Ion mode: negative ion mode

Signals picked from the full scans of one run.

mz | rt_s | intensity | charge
388.932 | 43 | 1.2e2 | -
745.848 | 43 | 8.7e1 | -
633.858 | 43 | 7.4e1 | -
288.934 | 43 | 4.5e2 | 1
500.916 | 43 | 3.7e2 | -
402.914 | 43 | 3.2e2 | 1
114.986 | 43 | 3.2e2 | 1
274.956 | 43 | 3.0e2 | -
516.894 | 43 | 2.8e2 | 1
502.916 | 43 | 2.6e2 | -
174.954 | 43 | 2.6e2 | -
501.917 | 43 | 2.3e2 | -
616.890 | 43 | 1.4e2 | 1
614.897 | 43 | 1.3e2 | -
503.907 | 43 | 1.3e2 | -
632.870 | 43 | 1.1e2 | -
387.938 | 43 | 1.0e2 | -
418.894 | 43 | 9.7e1 | 1
615.901 | 43 | 9.6e1 | -
504.908 | 43 | 9.4e1 | -
746.852 | 43 | 9.3e1 | -
744.851 | 43 | 9.1e1 | -
760.822 | 43 | 7.7e1 | -
386.934 | 44 | 1.9e2 | -
630.876 | 44 | 1.5e2 | -
532.872 | 44 | 1.2e2 | -
304.913 | 44 | 1.0e2 | -
272.955 | 45 | 8.0e2 | -
158.974 | 46 | 8.4e2 | 1
326.899 | 46 | 6.3e2 | -
328.900 | 46 | 1.9e2 | -
412.859 | 46 | 1.9e2 | -
494.819 | 46 | 1.4e2 | -
664.740 | 46 | 1.1e2 | -
145.931 | 46 | 8.7e1 | -
296.879 | 47 | 1.3e3 | -
380.840 | 47 | 1.1e3 | -
548.760 | 47 | 8.7e2 | 1
464.801 | 47 | 8.4e2 | -
632.721 | 47 | 7.1e2 | -
